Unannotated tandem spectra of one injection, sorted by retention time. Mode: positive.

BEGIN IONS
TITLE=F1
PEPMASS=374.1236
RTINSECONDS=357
182.0427 100
168.9749 32
70.0689 21
116.0196 21
121.0316 21
125.0283 21
145.0633 21
184.0277 21
228.0524 21
73.0744 11
76.0388 11
84.0507 11
98.9859 11
110.0745 11
120.0734 11
125.1478 11
127.0764 11
130.0594 11
130.8877 11
142.0426 11
146.9449 11
167.9844 11
END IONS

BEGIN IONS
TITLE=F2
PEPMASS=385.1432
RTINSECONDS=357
136.0637 100
134.0287 85
88.0224 36
288.1737 4
250.0803 3
97.0311 2
END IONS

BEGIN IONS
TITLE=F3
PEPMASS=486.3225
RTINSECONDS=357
486.3229 100
134.0320 47
136.0670 47
191.0463 47
88.0211 19
318.0745 19
359.1085 19
373.2400 19
468.3067 19
70.0713 9
112.0904 9
143.1418 9
197.0504 9
207.0257 9
209.1442 9
246.1268 9
250.0892 9
256.1237 9
269.3210 9
323.1956 9
328.7651 9
330.2090 9
END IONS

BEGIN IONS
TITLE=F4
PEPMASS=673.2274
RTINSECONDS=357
527.1537 100
505.1719 84
509.1407 40
486.3260 27
493.2401 27
608.2844 27
65.9127 13
86.1014 13
97.8663 13
97.9831 13
120.0765 13
137.1379 13
157.1046 13
185.1103 13
191.0425 13
192.0539 13
195.1749 13
198.1409 13
231.0760 13
243.1045 13
276.1303 13
298.1934 13
END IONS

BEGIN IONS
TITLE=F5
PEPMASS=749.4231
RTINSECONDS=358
527.1537 100
191.0502 50
359.1085 50
384.2345 50
505.1687 50
582.1423 50
585.3816 50
603.0894 50
148.8677 25
150.0687 25
156.1109 25
169.1156 25
174.9104 25
183.8028 25
206.1450 25
207.0055 25
258.1541 25
291.7826 25
326.2243 25
366.3567 25
375.0777 25
376.0391 25
END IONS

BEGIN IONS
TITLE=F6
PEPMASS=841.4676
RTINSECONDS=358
841.4597 100
695.2158 19
673.2333 13
749.4379 13
286.1518 5
431.9175 5
505.1814 5
527.1667 5
543.1160 5
681.1841 5
768.6500 5
174.2178 3
183.2317 3
191.0405 3
207.0216 3
213.9785 3
217.1540 3
221.9120 3
246.9234 3
250.8365 3
258.0074 3
386.9832 3
END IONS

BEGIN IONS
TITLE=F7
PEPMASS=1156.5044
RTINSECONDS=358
1156.5127 100
841.4597 4
695.1973 3
841.2558 3
209.8846 1
212.0218 1
216.0000 1
217.9957 1
220.0568 1
223.9852 1
282.3536 1
370.8951 1
384.8188 1
389.4587 1
484.7065 1
600.9653 1
606.3104 1
607.6226 1
623.6029 1
629.8760 1
630.9170 1
728.8632 1
END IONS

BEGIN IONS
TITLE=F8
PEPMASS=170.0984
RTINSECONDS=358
124.0906 100
96.0715 59
83.0630 58
109.0787 23
97.0798 19
95.0631 17
68.0522 12
81.0490 12
56.0514 7
107.0640 4
125.0741 4
82.0669 3
END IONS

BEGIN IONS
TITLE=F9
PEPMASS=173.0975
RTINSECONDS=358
124.0922 100
83.0643 80
96.0715 72
70.0655 68
56.0503 33
82.0669 28
109.0773 28
68.0533 17
95.0631 17
97.0811 17
125.0741 17
66.0361 11
80.0513 11
81.0503 11
84.0509 11
116.0728 11
170.1006 11
42.0369 6
45.0363 6
67.0461 6
85.0135 6
91.0545 6
END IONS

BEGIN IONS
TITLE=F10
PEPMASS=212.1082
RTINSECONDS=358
45.0354 100
84.0844 100
100.0755 100
108.0815 100
167.0825 100
40.9084 50
42.0397 50
56.0198 50
57.0724 50
58.0683 50
81.0478 50
83.0668 50
85.0316 50
89.0660 50
95.0659 50
107.0611 50
109.9877 50
112.0013 50
127.0988 50
133.0659 50
166.1066 50
176.0389 50
END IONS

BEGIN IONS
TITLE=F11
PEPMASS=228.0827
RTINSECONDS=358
127.9574 100
168.1159 100
45.0542 50
69.0447 50
80.0488 50
83.0617 50
84.0895 50
95.9338 50
121.8977 50
124.0030 50
125.0144 50
182.0564 50
184.0738 50
211.1615 50
222.1721 50
154.1473 43
155.0682 43
157.9145 43
158.0735 43
159.1992 43
161.1593 43
161.9363 43
END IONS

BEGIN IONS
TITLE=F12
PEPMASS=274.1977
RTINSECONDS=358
70.0655 100
175.1264 44
60.0588 17
112.0891 17
120.0844 17
100.0459 11
114.0918 11
116.0728 11
121.0319 11
158.0982 11
215.1440 11
43.0194 6
49.9767 6
66.0064 6
72.0820 6
86.0768 6
96.0481 6
98.0640 6
113.0748 6
115.0922 6
118.0876 6
130.1045 6
END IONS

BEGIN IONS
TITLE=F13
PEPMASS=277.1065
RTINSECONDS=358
99.0588 100
102.0563 11
185.0380 11
70.0679 7
100.0769 7
112.0266 7
116.0198 7
152.1195 7
197.0607 7
45.0439 4
71.0655 4
74.0630 4
76.0169 4
78.9861 4
80.0501 4
82.0249 4
84.0483 4
88.0410 4
91.0143 4
96.0523 4
110.0599 4
113.9897 4
END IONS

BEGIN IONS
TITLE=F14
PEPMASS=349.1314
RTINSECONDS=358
171.0826 100
142.0345 73
84.0470 71
130.0548 55
170.0291 42
147.0832 18
245.0635 18
76.0218 13
153.0691 13
191.0467 13
227.0585 13
252.1162 13
59.0621 9
99.0532 9
116.0198 9
126.0584 9
162.0258 9
169.0465 9
175.0260 9
179.0613 9
199.0583 9
257.0674 9
END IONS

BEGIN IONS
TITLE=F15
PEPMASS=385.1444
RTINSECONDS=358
136.0656 100
134.0306 87
88.0239 23
97.0299 4
250.0808 3
END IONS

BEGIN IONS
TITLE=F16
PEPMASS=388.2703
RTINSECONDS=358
129.1062 100
136.0656 92
134.0274 53
84.0818 49
111.0470 33
101.0663 26
57.0724 13
88.0252 13
116.0758 13
225.1651 13
43.0194 7
70.0667 7
71.0892 7
75.0946 7
89.0620 7
98.0682 7
120.9298 7
122.9411 7
132.0482 7
133.0643 7
137.0378 7
141.1064 7
END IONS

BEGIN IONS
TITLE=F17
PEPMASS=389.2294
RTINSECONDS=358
389.2265 100
175.1208 32
259.1514 26
112.0891 20
70.0679 15
74.0618 15
115.0892 15
158.0982 15
229.1407 15
84.0869 10
100.0502 10
114.0542 10
116.0758 10
129.1157 10
130.0580 10
133.1016 10
147.0764 10
173.0996 10
197.0982 10
201.0919 10
224.1203 10
292.1385 10
END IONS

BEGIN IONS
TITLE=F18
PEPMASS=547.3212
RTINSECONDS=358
547.3206 100
294.1622 4
311.2024 3
382.2296 3
400.2498 3
127.0893 2
365.1962 2
530.2925 2
237.1424 2
347.1933 2
389.2293 2
529.3189 2
70.0667 1
155.0857 1
191.0486 1
276.1635 1
292.9919 1
332.9888 1
337.2157 1
354.2309 1
393.2461 1
490.2928 1
END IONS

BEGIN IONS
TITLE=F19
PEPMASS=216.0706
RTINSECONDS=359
44.0505 100
62.0629 21
70.0691 14
114.0587 14
116.0713 14
140.0384 14
170.0860 14
43.0222 7
54.9291 7
66.8920 7
67.8853 7
68.0278 7
72.9377 7
98.9651 7
100.0839 7
101.0253 7
107.9646 7
124.0812 7
129.9971 7
161.9900 7
165.1895 7
189.1381 7
END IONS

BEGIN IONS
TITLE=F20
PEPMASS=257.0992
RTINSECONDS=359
85.0783 100
125.0018 45
103.0910 14
44.0505 5
86.0624 5
42.0360 3
62.0618 3
98.9833 3
110.0762 3
123.0580 3
181.0357 3
199.0484 3
END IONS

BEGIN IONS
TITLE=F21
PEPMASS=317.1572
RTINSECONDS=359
70.0667 100
147.0883 46
127.0909 36
44.0524 18
84.0844 18
85.0796 18
125.0003 18
145.0619 18
245.0019 18
272.0614 18
61.0189 9
123.9810 9
144.0279 9
152.0328 9
155.0857 9
181.9938 9
184.0700 9
187.1199 9
190.1658 9
202.0975 9
210.0907 9
242.0871 9
END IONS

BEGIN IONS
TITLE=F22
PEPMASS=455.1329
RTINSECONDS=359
70.0691 100
396.1498 100
81.9613 50
86.0376 50
191.0467 50
201.0998 50
208.1195 50
213.1184 50
248.2927 50
305.3249 50
329.1404 50
350.0141 50
359.1252 50
393.0872 50
415.3159 50
437.1299 50
437.4503 50
281.7098 43
282.1062 43
282.9401 43
283.0938 43
283.8746 43
END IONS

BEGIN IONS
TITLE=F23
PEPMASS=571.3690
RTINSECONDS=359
244.1732 100
207.0180 31
518.2258 31
66.0190 15
116.0092 15
132.1079 15
139.1351 15
148.8834 15
184.0853 15
185.9069 15
187.1103 15
191.0176 15
192.0387 15
204.1305 15
204.9928 15
215.8537 15
224.9584 15
234.0878 15
272.9430 15
295.1102 15
316.8006 15
357.2633 15
END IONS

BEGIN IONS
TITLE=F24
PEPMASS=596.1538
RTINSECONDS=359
428.0919 100
246.1625 50
247.1580 50
427.1241 50
530.1501 50
571.3634 50
49.9400 25
74.9826 25
120.0659 25
122.1383 25
140.1798 25
191.0525 25
260.0685 25
274.8852 25
289.1102 25
299.1607 25
302.0212 25
314.7054 25
338.6909 25
379.0627 25
389.0103 25
417.3548 25
END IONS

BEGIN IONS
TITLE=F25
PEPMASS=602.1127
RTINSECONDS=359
428.0628 100
136.0688 49
524.0681 49
168.0722 25
191.0428 25
232.0881 25
348.0842 25
407.2332 25
408.2548 25
444.1067 25
527.1870 25
532.0967 25
147.0764 12
196.1208 12
201.1317 12
203.2079 12
207.9593 12
214.1249 12
221.1009 12
239.8771 12
249.0861 12
254.0994 12
END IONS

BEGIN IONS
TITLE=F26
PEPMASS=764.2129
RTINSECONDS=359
764.2198 100
596.1871 75
386.8042 50
527.1548 50
47.0126 25
74.8756 25
127.0687 25
145.9995 25
248.2750 25
270.8204 25
281.7027 25
314.1870 25
325.8621 25
383.2882 25
401.4738 25
419.8737 25
428.0745 25
438.6857 25
521.1413 25
522.1620 25
537.1138 25
557.0728 25
END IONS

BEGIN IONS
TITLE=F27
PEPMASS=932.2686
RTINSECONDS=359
932.2680 100
596.1700 60
60.0142 20
90.8990 20
110.1396 20
115.0726 20
144.0026 20
151.0173 20
184.7857 20
186.0104 20
246.1669 20
267.0177 20
277.8055 20
413.0479 20
420.0176 20
426.6973 20
479.4525 20
482.3464 20
514.6807 20
525.8971 20
527.1418 20
545.1331 20
END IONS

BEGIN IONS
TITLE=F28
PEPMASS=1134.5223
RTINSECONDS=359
1134.5161 100
763.3926 37
932.2422 37
117.1396 18
136.1115 18
147.8136 18
402.9987 18
411.9062 18
421.0552 18
452.0166 18
468.7943 18
589.4189 18
596.0807 18
652.5490 18
653.5330 18
655.8848 18
663.4576 18
667.6125 18
695.2023 18
712.1684 18
725.1473 18
734.0186 18
END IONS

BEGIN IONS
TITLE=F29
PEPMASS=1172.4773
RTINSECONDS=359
78.9661 100
219.9780 100
232.8359 100
290.9771 100
328.7249 100
450.2704 100
527.1386 100
624.0218 100
649.0928 100
702.1303 100
715.8185 100
784.1937 100
785.0677 100
859.4407 100
860.5824 100
868.1229 100
897.5187 100
901.5820 100
997.3762 100
1026.2854 100
1026.6232 100
1069.6400 100
END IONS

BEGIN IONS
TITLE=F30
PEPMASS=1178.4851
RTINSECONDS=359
1178.4741 100
1172.4945 52
1032.3860 34
1172.6052 34
101.1270 17
121.0535 17
165.9237 17
244.9183 17
257.2274 17
265.8409 17
310.2882 17
329.3750 17
348.8739 17
391.0586 17
536.4496 17
562.2759 17
566.2921 17
610.8428 17
631.4655 17
638.9426 17
651.1603 17
689.2751 17
END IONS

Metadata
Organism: Homo sapiens
Mass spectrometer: ABI Sciex 6600 TripleTOF
This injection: genotype: wild type; material: breast cancer cells; strain: MCF-7; chromatography: Reversed phase; ACQUITY UPLC BEH Amide (100 x 2.1mm,1.7um)
Study: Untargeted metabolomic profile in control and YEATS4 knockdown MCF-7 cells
